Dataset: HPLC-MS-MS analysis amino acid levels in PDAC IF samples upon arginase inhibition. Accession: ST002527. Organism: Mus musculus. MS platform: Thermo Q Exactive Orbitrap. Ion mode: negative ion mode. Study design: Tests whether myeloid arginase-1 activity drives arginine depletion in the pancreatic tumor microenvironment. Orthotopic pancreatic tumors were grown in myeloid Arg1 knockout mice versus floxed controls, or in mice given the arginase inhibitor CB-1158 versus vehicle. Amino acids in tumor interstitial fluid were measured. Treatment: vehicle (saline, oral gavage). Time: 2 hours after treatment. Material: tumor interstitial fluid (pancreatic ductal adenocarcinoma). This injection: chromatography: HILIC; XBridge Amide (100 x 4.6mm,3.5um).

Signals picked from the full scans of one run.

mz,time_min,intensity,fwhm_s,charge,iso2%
132.057,3.89,4.0e4,12,-,-
143.036,3.89,3.0e4,12,-,-
217.012,3.89,2.5e4,14,-,-
281.212,3.92,2.8e5,9,1,-
91.030,3.92,2.7e5,21,-,-
331.205,3.92,2.4e5,17,-,-
291.145,3.92,1.9e5,14,-,-
417.156,3.92,1.1e5,11,-,-
156.998,3.92,7.3e4,6,-,-
217.017,3.92,3.9e4,9,-,-
329.189,3.92,3.9e4,12,-,-
135.020,3.92,3.3e4,18,-,-
361.187,3.92,3.1e4,15,-,-
219.139,3.92,2.5e4,6,-,-
359.223,3.95,4.0e5,12,1,-
335.223,3.95,3.5e5,14,1,-
315.173,3.95,3.4e5,8,1,34
118.041,3.95,1.4e5,12,-,-
257.176,3.95,1.2e5,11,-,-
453.133,3.95,1.1e5,9,-,-
120.901,3.95,1.0e5,20,-,-
255.197,3.95,7.1e4,15,-,-
371.200,3.95,6.8e4,11,-,-
307.205,3.95,6.6e4,9,-,-
267.101,3.95,5.5e4,12,-,-
261.186,3.95,4.6e4,7,-,-
303.173,3.95,4.5e4,8,-,-
383.177,3.95,3.9e4,6,-,-
395.200,3.95,3.9e4,10,-,-
175.149,3.95,3.8e4,9,-,-
231.124,3.95,3.6e4,11,-,-
261.007,3.95,3.0e4,9,-,-
299.127,3.95,3.0e4,9,-,-
180.038,3.95,2.7e4,73,-,-
145.087,3.95,2.6e4,14,-,-
124.999,3.95,2.6e4,12,-,-
66.012,3.95,2.5e4,18,-,-
148.062,3.95,2.3e4,14,-,-
243.197,3.97,6.5e5,9,1,-
447.135,3.97,4.4e5,7,1,-
361.239,3.97,4.0e5,9,1,-
116.907,3.97,3.7e5,18,-,-
118.904,3.97,3.1e5,18,-,-
162.894,3.97,2.9e5,18,-,-
160.897,3.97,2.8e5,18,-,-
265.181,3.97,2.0e5,16,1,-
277.158,3.97,1.9e5,9,-,-
377.174,3.97,1.0e5,7,-,-
114.936,3.97,9.1e4,17,-,-
164.891,3.97,8.3e4,17,-,-
222.023,3.97,8.2e4,9,-,-
468.932,3.97,8.0e4,9,-,-
361.200,3.97,6.4e4,9,-,-
379.216,3.97,6.1e4,7,-,-
141.011,3.97,5.8e4,15,-,-
154.051,3.97,5.1e4,9,-,-
126.900,3.97,5.1e4,10,-,-
397.216,3.97,5.0e4,9,-,-
313.181,3.97,4.4e4,6,-,-
223.082,3.97,3.5e4,20,-,-
123.056,3.97,2.9e4,17,-,-
305.189,3.97,2.9e4,15,-,-
185.046,3.97,2.5e4,14,-,-
171.139,3.99,5.5e5,9,1,-
183.139,3.99,2.9e5,9,1,-
149.134,3.99,1.5e5,10,-,-
277.130,3.99,6.5e4,7,-,-
181.051,3.99,4.9e4,16,-,-
339.158,3.99,4.8e4,7,-,-
199.073,3.99,4.0e4,7,-,-
323.185,3.99,3.7e4,6,-,-
150.056,3.99,3.1e4,20,-,-
193.124,4.02,5.3e5,10,1,-
293.176,4.02,4.4e5,7,1,-
163.113,4.02,4.3e5,9,1,-
311.223,4.02,3.3e5,14,1,-
275.142,4.02,2.7e5,9,-,-
209.118,4.02,2.1e5,9,-,-
360.715,4.02,2.1e5,13,-,-
362.715,4.02,2.0e5,12,-,-
279.124,4.02,1.8e5,10,-,-
185.028,4.02,1.4e5,12,-,-
146.908,4.02,1.1e5,15,-,-
269.139,4.02,1.1e5,9,-,-
165.129,4.02,1.0e5,9,-,-
337.143,4.02,9.8e4,15,-,-
195.066,4.02,8.9e4,12,-,-
375.218,4.02,8.7e4,16,-,-
355.140,4.02,8.3e4,9,-,-
207.103,4.02,8.2e4,14,-,-
347.200,4.02,6.9e4,9,-,-
377.200,4.02,6.5e4,10,-,-
329.153,4.02,6.0e4,6,-,-
313.119,4.02,5.6e4,7,-,-
148.907,4.02,4.8e4,9,-,-
271.119,4.02,4.8e4,9,-,-
60.020,4.02,4.6e4,11,-,-
449.151,4.02,4.4e4,10,-,-
196.994,4.02,3.3e4,9,-,-
283.109,4.02,3.1e4,7,-,-
